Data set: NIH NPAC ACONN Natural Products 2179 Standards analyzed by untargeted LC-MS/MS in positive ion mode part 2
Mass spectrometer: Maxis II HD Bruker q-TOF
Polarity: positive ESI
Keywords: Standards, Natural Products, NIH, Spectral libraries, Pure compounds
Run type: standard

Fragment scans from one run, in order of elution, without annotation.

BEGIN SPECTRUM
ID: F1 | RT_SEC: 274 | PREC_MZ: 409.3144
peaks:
93.0698 89;
95.0854 37;
105.0697 57;
119.0848 48;
123.0798 151;
133.1020 37;
135.1172 90;
137.0629 36;
147.1165 77;
151.0760 1000;
152.0820 92;
159.0811 40;
159.1198 44;
163.1047 32;
175.1524 63;
177.0920 39;
189.0960 73;
191.1074 289;
203.1772 50;
205.1225 147;
231.1372 30;
353.2485 46
END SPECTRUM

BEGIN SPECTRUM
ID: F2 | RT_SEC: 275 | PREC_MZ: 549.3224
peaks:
105.0336 373;
109.1013 85;
165.0189 71;
177.0198 97;
189.0186 159;
195.0295 122;
243.0666 161;
255.0662 331;
267.0662 470;
269.0813 82;
273.0772 69;
297.1131 102;
347.1277 80;
371.1867 75;
375.1603 133;
393.1703 1000;
394.1741 209;
407.1481 360;
425.1970 296;
426.1980 91;
449.2295 88;
463.2132 99
END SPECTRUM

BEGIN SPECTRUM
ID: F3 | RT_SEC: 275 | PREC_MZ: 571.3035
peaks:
387.1549 59;
388.1639 62;
415.1539 289;
427.1521 135;
447.1783 90;
457.2000 292;
458.2081 102;
459.1773 311;
470.2028 69;
471.2060 65;
473.1903 323;
473.2322 90;
474.1962 86;
484.1776 88;
485.1947 661;
486.2010 94;
502.2351 194;
503.2032 77;
503.2420 157;
539.2836 218;
553.2637 176;
571.3008 1000
END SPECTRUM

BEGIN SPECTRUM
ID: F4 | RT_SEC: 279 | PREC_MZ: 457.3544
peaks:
90.9757 17;
111.0744 20;
132.0627 24;
136.9584 21;
140.1071 6;
175.0658 12;
184.8840 6;
192.0965 16;
247.0002 6;
272.0188 10;
289.0618 17;
321.2050 11;
324.8473 18;
360.2242 9;
379.2561 10;
434.8312 6;
452.1209 14;
457.3532 1000
END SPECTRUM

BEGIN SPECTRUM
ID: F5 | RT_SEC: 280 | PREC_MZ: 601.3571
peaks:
81.0679 86;
95.0856 38;
105.0341 163;
105.0700 47;
109.1007 38;
121.1018 64;
123.1168 290;
133.1017 190;
151.1129 105;
181.0142 80;
187.0385 104;
199.0250 54;
241.0506 240;
259.0605 146;
269.0439 139;
325.1061 114;
383.1841 71;
391.1520 53;
393.1707 1000;
394.1734 218;
411.1855 62;
515.2849 62
END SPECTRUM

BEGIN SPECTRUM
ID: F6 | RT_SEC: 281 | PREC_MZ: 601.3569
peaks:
81.0638 48;
93.0687 70;
105.0339 189;
123.1173 237;
133.1013 173;
151.1138 150;
181.0143 121;
186.0617 53;
187.0408 133;
199.0254 83;
241.0495 246;
242.0510 60;
255.0720 53;
259.0628 189;
269.0438 188;
325.1147 65;
375.1631 47;
383.1908 59;
391.1536 71;
393.1723 1000;
394.1770 233;
409.1735 68
END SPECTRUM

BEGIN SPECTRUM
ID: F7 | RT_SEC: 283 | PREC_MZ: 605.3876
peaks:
105.0340 109;
177.0191 72;
195.0294 117;
219.0662 30;
243.0652 79;
255.0655 191;
256.0694 33;
285.1487 61;
295.0986 56;
297.1107 69;
299.1292 30;
321.1117 80;
341.2114 67;
377.1754 1000;
378.1780 198;
379.1839 41;
395.1854 497;
396.1883 79;
445.2395 60;
501.3004 83;
519.3126 54;
605.3877 75
END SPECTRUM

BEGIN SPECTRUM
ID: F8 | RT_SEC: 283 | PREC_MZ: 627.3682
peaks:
317.0801 84;
343.0904 53;
360.1299 23;
399.1548 126;
400.1576 30;
417.1671 220;
418.1733 86;
419.1786 22;
441.2052 21;
444.1921 55;
457.2037 105;
458.2009 26;
473.2322 44;
499.2465 152;
500.2498 60;
541.2845 31;
543.2790 34;
558.2878 76;
559.3079 107;
560.2987 25;
609.3541 28;
627.3668 1000
END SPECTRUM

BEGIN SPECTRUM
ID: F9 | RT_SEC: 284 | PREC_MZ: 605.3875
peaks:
105.0328 112;
177.0182 63;
195.0284 140;
219.0674 43;
243.0675 90;
255.0652 291;
256.0692 34;
285.1466 61;
295.0956 63;
297.1141 63;
299.1292 37;
309.1148 38;
321.1112 95;
341.2119 54;
377.1747 1000;
378.1766 204;
395.1864 477;
396.1882 87;
445.2388 63;
501.3001 80;
519.3112 37;
605.3887 73
END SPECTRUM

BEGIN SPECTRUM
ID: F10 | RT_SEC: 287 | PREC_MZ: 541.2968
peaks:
303.0619 69;
315.0619 49;
359.1209 23;
371.1263 373;
372.1305 47;
399.1574 124;
400.1531 32;
404.1607 52;
411.1637 37;
417.1701 178;
418.1715 52;
429.1694 272;
430.1732 53;
454.2090 144;
455.2175 46;
457.1989 48;
472.2215 392;
473.2321 309;
474.2353 66;
523.2834 122;
524.2807 31;
541.2960 1000
END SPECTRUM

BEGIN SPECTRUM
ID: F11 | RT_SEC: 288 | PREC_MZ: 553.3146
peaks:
79.0204 79;
147.1179 32;
193.0224 21;
223.0626 47;
225.0424 97;
245.7475 25;
251.0475 953;
252.0506 117;
269.0573 27;
281.0521 24;
299.0635 50;
307.1113 654;
307.2376 23;
308.1105 92;
363.1726 1000;
364.1784 237;
381.1866 30;
419.1562 44;
419.2345 663;
420.2375 165;
475.3014 312;
476.3118 54
END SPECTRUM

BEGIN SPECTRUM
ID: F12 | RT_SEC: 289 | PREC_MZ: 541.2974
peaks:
303.0634 55;
315.0601 77;
359.1290 65;
371.1255 422;
372.1248 92;
385.1362 52;
399.1562 183;
404.1621 76;
413.1821 59;
417.1681 267;
429.1683 377;
430.1637 67;
454.2133 93;
455.2169 45;
457.1991 120;
471.2035 45;
472.2245 566;
473.2295 351;
474.2310 98;
523.2843 107;
524.2958 49;
541.2958 1000
END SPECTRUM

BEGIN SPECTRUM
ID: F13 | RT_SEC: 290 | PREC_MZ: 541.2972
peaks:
89.0593 30;
303.0664 52;
315.0665 70;
371.1258 321;
372.1303 38;
389.1452 39;
399.1617 117;
404.1170 44;
404.1542 92;
411.1633 70;
414.1783 54;
417.1660 238;
418.1814 41;
429.1672 278;
454.2078 48;
457.1977 77;
471.2117 53;
472.2240 294;
473.2261 307;
474.2372 153;
523.2749 79;
541.2967 1000
END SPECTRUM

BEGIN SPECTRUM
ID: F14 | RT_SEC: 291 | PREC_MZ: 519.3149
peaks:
105.0336 57;
109.1036 27;
177.0185 110;
195.0295 174;
231.0657 31;
243.0636 57;
255.0655 175;
257.0783 24;
285.1440 37;
297.1142 59;
299.1259 29;
309.1146 31;
321.1104 41;
341.2123 61;
351.1631 25;
377.1751 1000;
378.1793 214;
395.1846 272;
396.1877 58;
433.2379 52;
445.2360 35;
451.2477 43
END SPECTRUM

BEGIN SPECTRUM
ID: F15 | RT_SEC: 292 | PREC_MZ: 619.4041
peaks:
105.0347 68;
177.0194 55;
195.0314 72;
243.0622 39;
255.0660 196;
256.0702 28;
285.1485 34;
295.0972 28;
297.1118 37;
299.1316 32;
321.1125 50;
377.1746 1000;
378.1783 209;
379.1843 48;
409.2004 568;
410.2036 97;
445.2334 49;
501.3029 132;
502.3033 33;
533.3301 52;
551.3370 32;
619.4029 86
END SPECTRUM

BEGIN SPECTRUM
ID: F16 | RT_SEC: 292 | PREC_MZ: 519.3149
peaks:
105.0331 105;
177.0188 101;
195.0295 156;
219.0657 51;
231.0665 28;
243.0653 68;
255.0651 207;
257.0782 33;
285.1470 28;
297.1105 61;
299.1307 43;
309.1171 27;
321.1134 77;
322.1140 31;
341.2108 59;
377.1746 1000;
378.1796 192;
395.1849 305;
396.1873 64;
433.2329 45;
445.2401 45;
451.2496 55
END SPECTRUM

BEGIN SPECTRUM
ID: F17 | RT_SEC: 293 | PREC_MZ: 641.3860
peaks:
317.0801 47;
343.0948 59;
399.1561 135;
400.1620 47;
431.1844 148;
432.1874 73;
457.2003 145;
458.2024 62;
481.2366 42;
487.2415 22;
513.2634 94;
514.2667 32;
540.2878 23;
541.2858 38;
542.2976 33;
557.2944 28;
572.3125 114;
573.3203 107;
574.3288 41;
609.3591 72;
610.3609 27;
641.3840 1000
END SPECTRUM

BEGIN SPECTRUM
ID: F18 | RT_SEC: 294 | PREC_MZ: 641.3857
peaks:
317.0800 69;
343.0958 72;
399.1566 155;
400.1607 55;
431.1837 159;
432.1914 77;
457.2011 166;
458.2021 78;
459.2074 26;
481.2338 56;
482.2422 24;
487.2448 28;
513.2639 103;
514.2689 32;
540.2826 44;
541.2882 48;
572.3146 102;
573.3176 73;
574.3248 24;
609.3583 111;
610.3604 48;
641.3837 1000
END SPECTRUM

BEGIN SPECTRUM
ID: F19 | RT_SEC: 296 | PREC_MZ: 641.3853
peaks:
317.0804 48;
386.1556 32;
399.1600 174;
400.1679 52;
431.1835 209;
432.1897 84;
433.1953 35;
443.1861 44;
457.2040 202;
458.2072 104;
481.2265 51;
482.2301 33;
513.2596 152;
541.2926 41;
542.3007 48;
557.2823 35;
572.3127 72;
573.3148 90;
609.3600 160;
610.3455 36;
611.3561 37;
641.3824 1000
END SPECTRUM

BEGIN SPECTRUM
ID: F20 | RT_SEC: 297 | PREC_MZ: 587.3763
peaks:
105.0331 36;
177.0191 86;
195.0298 119;
219.0672 23;
243.0655 50;
255.0662 157;
256.0695 26;
285.1491 43;
295.0974 22;
297.1131 59;
299.1282 21;
321.1107 48;
341.2087 44;
377.1103 26;
377.1750 1000;
378.1784 193;
379.1862 29;
409.2719 25;
501.3029 60
END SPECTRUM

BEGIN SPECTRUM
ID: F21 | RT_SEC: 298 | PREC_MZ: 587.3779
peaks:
105.0337 58;
165.0204 23;
177.0193 100;
195.0289 129;
219.0662 31;
243.0691 52;
255.0657 169;
256.0707 26;
257.0837 30;
285.1479 35;
295.0958 35;
297.1142 66;
309.1146 35;
321.1132 44;
341.2144 46;
377.1752 1000;
378.1778 169;
379.1818 23;
501.3008 63;
502.3026 21;
587.3776 32
END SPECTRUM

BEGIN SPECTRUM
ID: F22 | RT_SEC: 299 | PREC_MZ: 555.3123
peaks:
303.0659 58;
315.0635 56;
359.1249 29;
371.1256 280;
372.1291 72;
399.1577 151;
400.1660 34;
411.1552 61;
431.1811 140;
432.1854 31;
439.1887 56;
443.1830 182;
444.1885 37;
454.2122 113;
455.2188 87;
456.2260 56;
471.2140 40;
486.2383 291;
487.2435 203;
523.2841 205;
524.2878 50;
555.3102 1000
END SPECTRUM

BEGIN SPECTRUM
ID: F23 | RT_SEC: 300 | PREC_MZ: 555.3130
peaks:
303.0616 75;
315.0602 66;
371.1259 415;
372.1303 78;
399.1572 179;
400.1594 51;
411.1579 64;
418.1736 46;
431.1822 143;
432.1881 45;
439.1912 52;
443.1840 199;
444.1879 49;
454.2094 155;
455.2175 104;
456.2282 79;
471.2142 51;
486.2381 326;
487.2436 213;
523.2836 198;
524.2867 44;
555.3103 1000
END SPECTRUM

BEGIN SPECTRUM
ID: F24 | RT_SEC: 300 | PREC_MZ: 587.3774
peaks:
105.0327 66;
177.0180 42;
195.0272 104;
196.0326 38;
217.0501 28;
219.0666 28;
243.0647 47;
255.0647 163;
257.0823 35;
285.1547 48;
295.0960 29;
297.1172 47;
299.1281 32;
321.1111 25;
341.2082 81;
342.2159 36;
377.1757 1000;
378.1785 169;
379.1867 29;
445.2368 29;
501.2980 34;
587.3737 59
END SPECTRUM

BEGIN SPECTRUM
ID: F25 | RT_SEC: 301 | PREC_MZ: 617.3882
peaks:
105.0336 374;
109.1020 169;
195.0337 327;
255.0653 585;
267.0629 306;
289.1453 145;
297.1096 247;
321.1126 245;
375.1574 443;
377.1740 1000;
393.1724 987;
394.1740 299;
409.1996 284;
425.2011 266;
499.2836 670;
501.2945 182;
517.2943 866;
518.2994 524;
549.3264 843;
550.3247 285;
585.3681 233;
586.3683 137
END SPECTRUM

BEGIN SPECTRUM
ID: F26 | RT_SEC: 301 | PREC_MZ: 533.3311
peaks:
105.0341 145;
165.0181 33;
177.0188 157;
195.0297 187;
219.0633 43;
231.0653 46;
243.0674 112;
255.0659 224;
257.0825 31;
285.1481 34;
295.0962 51;
297.1140 52;
309.1128 38;
321.1125 90;
341.2073 35;
377.1752 1000;
378.1772 223;
409.2014 288;
410.2063 60;
433.2361 68;
445.2385 51;
465.2633 71
END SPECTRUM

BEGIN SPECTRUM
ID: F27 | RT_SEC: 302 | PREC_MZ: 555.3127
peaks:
315.0639 94;
359.1247 81;
371.1263 483;
372.1351 91;
399.1571 202;
411.1586 85;
413.1743 43;
418.1685 56;
431.1837 124;
432.1832 60;
439.1861 80;
440.1906 44;
443.1852 242;
444.1882 48;
454.2124 154;
455.2186 140;
456.2236 57;
486.2390 333;
487.2461 228;
488.2442 59;
523.2821 256;
555.3083 1000
END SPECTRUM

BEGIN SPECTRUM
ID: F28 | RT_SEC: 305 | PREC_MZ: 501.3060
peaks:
105.0333 160;
107.0852 40;
135.1180 66;
177.0196 207;
178.0201 39;
191.0364 66;
195.0290 281;
219.0650 82;
231.0641 62;
237.0801 40;
243.0707 116;
255.0651 285;
269.0865 40;
297.1144 59;
299.1259 46;
311.1242 119;
321.1120 43;
341.2109 42;
377.1757 1000;
378.1774 174;
433.2370 45;
445.2353 53
END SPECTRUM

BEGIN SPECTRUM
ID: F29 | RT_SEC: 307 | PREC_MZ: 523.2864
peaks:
192.0716 48;
244.9136 49;
303.0642 144;
312.3086 41;
312.7152 44;
315.0612 147;
331.0977 86;
371.1250 1000;
372.1266 192;
383.1269 49;
386.1517 193;
396.1721 63;
399.1612 117;
400.1552 87;
411.1541 153;
412.1541 82;
439.1845 107;
454.2119 518;
455.1744 65;
455.2191 238;
456.2195 54;
523.2834 540
END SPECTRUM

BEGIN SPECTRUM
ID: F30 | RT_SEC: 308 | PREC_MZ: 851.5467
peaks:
81.0699 350;
93.0687 305;
95.0854 1000;
107.0853 621;
109.1024 684;
119.0860 410;
121.1002 622;
137.0622 359;
149.1359 311;
161.1351 409;
175.1494 303;
199.1489 472;
255.1014 734;
258.0892 359;
267.1003 387;
271.0995 683;
273.1145 509;
293.1181 325;
543.3054 413;
561.3315 308;
815.5285 727;
816.5356 373
END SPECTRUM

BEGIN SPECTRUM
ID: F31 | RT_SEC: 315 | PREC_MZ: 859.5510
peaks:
569.3254 15;
570.3269 5;
583.3070 20;
584.3121 6;
841.5380 7;
859.5490 1000
END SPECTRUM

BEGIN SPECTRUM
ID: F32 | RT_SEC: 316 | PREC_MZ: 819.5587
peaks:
95.0857 285;
109.1022 255;
121.1046 279;
135.1159 426;
163.1480 238;
189.1693 293;
271.0944 567;
279.0983 228;
285.1062 333;
325.1517 238;
336.1353 309;
349.1429 250;
459.2513 234;
529.3281 1000;
530.3322 268;
555.3054 276;
615.3644 224;
652.4449 282;
801.5464 584;
802.5461 217;
803.5297 266;
819.5634 435
END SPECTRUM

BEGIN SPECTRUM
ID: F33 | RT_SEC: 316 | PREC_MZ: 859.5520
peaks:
82.9431 43;
95.0837 43;
104.0599 91;
148.1198 42;
179.0356 42;
192.1124 64;
233.1139 48;
260.0945 46;
341.2349 44;
377.2654 45;
386.9415 51;
402.2710 47;
451.3856 43;
529.1752 63;
537.2024 43;
539.3258 51;
568.2903 61;
569.3251 76;
569.3722 66;
662.5186 52;
691.4957 44;
859.5497 1000
END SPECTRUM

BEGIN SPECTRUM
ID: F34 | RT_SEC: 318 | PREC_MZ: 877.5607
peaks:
87.0389 6;
107.0878 5;
109.0958 5;
151.0773 6;
313.2107 5;
325.1082 8;
365.2041 6;
434.2879 6;
448.2646 17;
449.2593 49;
451.2809 86;
451.4762 5;
452.2860 27;
667.3199 7;
668.3637 9;
707.4677 7;
709.6484 5;
741.5118 27;
742.5197 10;
796.3402 8;
808.4968 5;
877.5593 1000
END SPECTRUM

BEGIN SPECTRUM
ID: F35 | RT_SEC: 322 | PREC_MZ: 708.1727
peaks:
82.9437 21;
191.9045 14;
227.0396 39;
236.1679 36;
271.0771 15;
271.1698 19;
291.0293 13;
301.0601 18;
352.7939 15;
359.0338 19;
364.0256 17;
375.0906 20;
423.2186 13;
443.0479 13;
472.3497 15;
511.0725 13;
633.2708 15;
661.4725 20;
671.4444 17;
679.3848 18;
692.3463 17;
708.1712 1000
END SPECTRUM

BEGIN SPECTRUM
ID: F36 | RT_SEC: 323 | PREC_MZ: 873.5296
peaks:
416.1953 9;
539.3145 14;
583.3068 10;
584.2960 6;
706.4212 14;
707.4118 8;
873.5300 1000
END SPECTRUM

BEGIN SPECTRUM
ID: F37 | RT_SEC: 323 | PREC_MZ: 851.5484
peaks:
93.0703 385;
95.0852 233;
107.0859 365;
109.1021 348;
119.0865 270;
121.1030 516;
123.1171 229;
133.1017 214;
135.1179 322;
147.1179 220;
149.1325 225;
159.1192 212;
161.1325 392;
255.1015 558;
257.0814 205;
271.0963 528;
273.1121 229;
311.1283 240;
543.3126 348;
583.3433 216;
815.5319 1000;
816.5307 465
END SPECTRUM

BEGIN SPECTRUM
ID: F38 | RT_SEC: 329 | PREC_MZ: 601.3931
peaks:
105.0327 137;
111.1172 79;
177.0219 187;
195.0303 195;
243.0663 182;
255.0673 288;
295.0969 99;
297.1128 119;
309.1163 81;
321.1091 99;
377.1747 1000;
378.1723 171;
379.1891 230;
409.2006 332;
419.2218 132;
445.2372 155;
501.3000 539;
502.3094 239;
513.3022 111;
533.3278 662;
534.3306 313;
601.3953 133
END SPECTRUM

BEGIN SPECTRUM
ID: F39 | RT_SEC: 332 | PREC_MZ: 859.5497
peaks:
132.0217 9;
153.0195 7;
158.9674 6;
164.9244 8;
209.1568 6;
256.1064 7;
266.9233 6;
343.8615 8;
348.1296 7;
350.8000 7;
357.1508 7;
366.2170 6;
417.2019 7;
441.3323 11;
452.0168 7;
471.2797 9;
624.3743 6;
691.5240 15;
692.4793 8;
812.9120 9;
841.4979 9;
859.5519 1000
END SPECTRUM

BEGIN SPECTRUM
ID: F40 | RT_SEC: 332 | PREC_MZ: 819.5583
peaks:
93.0701 219;
109.0999 124;
119.0890 122;
121.1056 268;
189.1600 156;
271.0941 254;
273.1201 114;
283.1015 155;
285.1117 278;
307.1355 196;
309.1122 259;
311.1273 115;
321.1459 118;
325.1343 150;
337.1407 184;
447.2578 155;
529.3306 1000;
530.3266 117;
531.3466 115;
616.3849 136;
801.5471 167;
802.5463 140
END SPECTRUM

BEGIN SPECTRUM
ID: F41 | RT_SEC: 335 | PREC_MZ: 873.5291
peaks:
448.2597 16;
583.3041 21;
873.5294 1000
END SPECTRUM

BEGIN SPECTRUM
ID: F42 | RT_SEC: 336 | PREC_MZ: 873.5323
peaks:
78.9536 10;
173.0175 8;
190.0980 18;
284.1074 15;
292.1972 9;
298.9422 8;
374.1828 13;
380.3297 13;
448.2594 29;
557.3184 11;
569.2999 12;
581.2446 13;
582.2672 58;
583.2692 30;
625.3671 8;
658.7006 8;
705.8651 11;
706.4138 8;
706.5057 8;
707.4326 15;
772.7513 10;
873.5284 1000
END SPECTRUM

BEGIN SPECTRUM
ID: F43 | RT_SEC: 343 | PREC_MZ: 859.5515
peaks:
173.0254 5;
448.2593 5;
859.5503 1000
END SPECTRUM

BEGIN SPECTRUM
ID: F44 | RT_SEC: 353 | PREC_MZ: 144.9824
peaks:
80.9347 25;
98.9501 135;
103.9574 75;
108.9455 42;
121.9665 1000;
122.9684 33;
128.0447 34;
131.9641 311
END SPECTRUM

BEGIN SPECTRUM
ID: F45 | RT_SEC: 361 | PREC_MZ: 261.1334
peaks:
92.9468 87;
105.0780 57;
110.0641 56;
110.9585 50;
116.9712 61;
117.0673 52;
124.9182 61;
131.0499 56;
146.0698 48;
152.9853 95;
154.9480 168;
166.9021 81;
170.9972 133;
176.0039 163;
189.0045 81;
194.0105 96;
220.8627 151;
228.8933 68;
231.8754 87;
238.0116 88;
258.8098 63;
261.1312 1000
END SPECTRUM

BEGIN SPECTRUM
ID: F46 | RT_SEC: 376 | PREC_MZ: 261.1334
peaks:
95.0486 36;
95.0803 53;
119.0870 54;
123.0284 53;
134.9321 38;
152.9851 36;
156.9579 67;
161.1005 58;
163.1012 49;
170.9956 40;
172.9463 48;
175.1101 58;
189.0118 39;
192.8721 42;
194.0080 177;
195.0190 36;
210.8878 33;
220.1698 60;
233.9019 44;
238.8234 52;
239.8776 40;
261.1329 1000
END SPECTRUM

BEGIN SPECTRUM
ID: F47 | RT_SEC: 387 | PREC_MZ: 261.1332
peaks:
74.9388 40;
79.0213 42;
107.0455 71;
115.9554 36;
116.9731 51;
123.0444 61;
125.9394 36;
133.9736 40;
134.9320 36;
145.0626 43;
146.0717 38;
152.9527 102;
154.9469 39;
164.1084 35;
170.9952 161;
172.8996 35;
175.9994 42;
189.2400 67;
190.9958 40;
194.0140 110;
246.9078 33;
261.1303 1000
END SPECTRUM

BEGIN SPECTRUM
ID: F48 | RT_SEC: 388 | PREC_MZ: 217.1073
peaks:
80.9436 72;
116.9724 201;
131.0018 157;
145.9626 151;
148.9596 47;
158.0264 55;
161.0818 69;
171.9449 60;
217.1054 1000
END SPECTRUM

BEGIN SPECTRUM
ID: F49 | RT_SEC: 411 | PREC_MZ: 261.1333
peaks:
91.0599 526;
105.0681 254;
107.9706 256;
115.9638 226;
121.0732 226;
131.0164 244;
132.9668 274;
133.0637 169;
156.9706 357;
161.0889 311;
162.9757 148;
164.9371 200;
170.9976 1000;
175.9989 246;
180.9913 173;
189.0009 138;
199.1479 270;
210.8864 391;
215.1045 225;
220.1685 203;
222.9668 299;
229.9024 223
END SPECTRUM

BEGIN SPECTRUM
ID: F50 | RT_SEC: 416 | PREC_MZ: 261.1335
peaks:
74.9396 53;
110.0980 45;
115.9636 35;
119.0851 30;
128.0657 36;
133.0648 53;
142.9204 54;
152.9208 31;
155.0896 37;
164.1077 42;
170.9937 40;
171.0903 28;
172.9587 33;
190.9872 31;
193.9003 33;
194.0073 59;
200.9515 35;
232.1346 44;
233.9003 46;
243.8983 41;
245.1537 33;
261.1308 1000
END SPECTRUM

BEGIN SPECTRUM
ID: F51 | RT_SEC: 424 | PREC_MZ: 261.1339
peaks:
79.0175 57;
111.9300 26;
115.9598 30;
121.0624 43;
137.9677 38;
147.0791 34;
154.9451 60;
155.9570 35;
156.9608 67;
158.0753 42;
158.9478 57;
161.1064 50;
161.9911 78;
164.9433 32;
172.0019 26;
175.9999 32;
195.0086 39;
233.0389 43;
245.1473 42;
246.9078 31;
251.9108 32;
261.1303 1000
END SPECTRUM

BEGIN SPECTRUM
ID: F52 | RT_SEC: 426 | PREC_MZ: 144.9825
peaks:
103.9556 39;
121.9676 1000;
122.9712 99;
131.9357 57;
131.9617 206
END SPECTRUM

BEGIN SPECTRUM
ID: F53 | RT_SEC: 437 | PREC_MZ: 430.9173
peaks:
82.9417 63;
90.9767 718;
107.0852 38;
156.0717 30;
158.9647 931;
159.9718 24;
160.0316 43;
172.0697 40;
226.9534 1000;
227.9503 29;
292.3084 26;
312.2921 30;
373.2377 44
END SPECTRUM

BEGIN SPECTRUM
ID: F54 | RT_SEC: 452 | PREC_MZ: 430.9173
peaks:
85.0285 36;
85.0991 37;
86.9535 43;
90.9763 876;
102.1302 50;
106.9667 35;
108.9845 48;
119.0834 60;
129.0024 65;
156.9866 43;
158.9668 943;
159.9686 48;
160.0362 65;
160.0892 39;
226.9511 1000;
227.9572 117;
245.1716 50;
248.9780 50;
296.1285 42;
315.0800 45;
349.0404 51;
364.0220 36
END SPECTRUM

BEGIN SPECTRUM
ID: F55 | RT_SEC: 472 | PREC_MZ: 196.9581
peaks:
73.9368 122;
79.0210 201;
81.0268 128;
85.9459 206;
90.9994 179;
94.0810 186;
95.0495 142;
101.9503 135;
108.9607 125;
111.9744 124;
119.9334 292;
121.9670 127;
126.9369 120;
128.0196 114;
134.9576 1000;
135.1165 139;
137.9475 169;
152.9646 240;
155.9457 146;
168.9665 265;
178.9491 212;
186.8793 135
END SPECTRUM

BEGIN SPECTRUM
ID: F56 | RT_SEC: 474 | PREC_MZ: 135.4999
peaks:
70.9540 138;
71.9217 111;
71.9405 171;
72.9378 145;
73.9391 151;
73.9827 210;
77.9796 107;
85.9992 112;
86.9927 863;
90.9307 120;
90.9478 798;
95.0093 833;
96.0002 1000;
97.9954 94;
100.9462 167;
104.0145 120;
105.0012 97;
108.9593 115;
108.9779 86;
116.0062 198;
116.9114 176;
120.9383 86
END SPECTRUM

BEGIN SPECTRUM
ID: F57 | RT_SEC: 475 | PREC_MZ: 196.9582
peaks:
72.9330 141;
76.9313 99;
83.9274 101;
85.9432 131;
105.0442 106;
109.0021 97;
119.9303 185;
120.9370 183;
126.9341 119;
126.9701 122;
128.0396 105;
133.9084 138;
134.9556 1000;
137.9442 105;
138.9549 350;
145.0025 156;
150.9529 389;
152.9664 649;
156.9463 109;
166.9977 149;
168.9620 222;
173.9397 96
END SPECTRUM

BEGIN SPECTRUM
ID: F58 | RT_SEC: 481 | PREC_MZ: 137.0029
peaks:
77.0003 35;
77.9866 237;
82.0175 26;
86.0031 340;
86.9923 911;
87.9196 37;
87.9950 46;
88.9325 33;
95.0091 1000;
95.9981 834;
97.0036 102;
100.9819 27;
102.9518 39;
104.0148 563;
105.9977 28;
107.0033 44;
107.9925 41;
108.0138 37;
116.0065 331;
118.9473 36;
120.9603 30;
125.0132 89
END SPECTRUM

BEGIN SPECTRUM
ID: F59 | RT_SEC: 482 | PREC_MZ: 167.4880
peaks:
70.9542 82;
72.9361 131;
78.0105 75;
79.0201 131;
88.9677 82;
90.9482 214;
100.0022 340;
101.9985 262;
108.0168 161;
109.0072 214;
116.9097 131;
117.9742 103;
119.9347 86;
123.9921 210;
133.9113 74;
134.9209 308;
134.9573 1000;
138.9521 114;
138.9921 96;
150.9516 263;
152.9315 185;
152.9677 422
END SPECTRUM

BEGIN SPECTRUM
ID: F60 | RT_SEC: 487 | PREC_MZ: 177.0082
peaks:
76.9967 38;
77.9863 26;
86.0022 255;
86.9929 187;
87.9953 41;
95.0091 1000;
96.0065 330;
97.0051 63;
104.0141 276;
105.0119 128;
107.0018 38;
108.9942 39;
116.0058 178;
117.0046 122;
118.0015 123;
125.0113 41;
126.0105 97;
146.0077 31;
147.0065 86;
159.0099 45
END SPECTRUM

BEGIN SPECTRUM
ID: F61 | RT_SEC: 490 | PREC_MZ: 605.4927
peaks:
99.0072 47;
117.9189 48;
137.9245 63;
152.9487 482;
154.9433 72;
155.9352 140;
170.9582 1000;
172.9550 83;
173.9457 50;
175.9854 47;
188.9683 117;
246.9202 49;
247.9294 82;
489.4831 92;
537.0010 63;
545.4873 530;
545.9939 120;
546.4845 85;
565.9658 85;
566.5009 77;
566.9687 65;
575.4935 233
END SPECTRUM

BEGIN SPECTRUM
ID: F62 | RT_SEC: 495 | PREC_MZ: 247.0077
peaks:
90.9064 131;
93.9811 43;
108.9154 39;
109.9774 61;
125.0017 286;
125.9737 97;
127.0027 32;
140.9535 32;
140.9982 195;
143.0127 500;
143.9839 275;
153.8954 160;
159.0066 1000;
160.0076 52;
168.9208 117;
168.9922 385;
171.9045 279;
171.9816 38;
186.9291 423;
187.0029 810;
189.9205 59;
204.9391 51
END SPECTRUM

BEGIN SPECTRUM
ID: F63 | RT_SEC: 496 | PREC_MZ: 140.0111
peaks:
78.9542 241;
78.9966 609;
79.0157 132;
88.9879 144;
90.9608 108;
97.0079 1000;
99.0036 950;
104.9582 134;
108.9552 85;
115.0205 77;
117.0143 296;
118.9718 147;
119.0133 105;
122.9774 88;
124.9666 388;
124.9935 226;
125.9725 255
END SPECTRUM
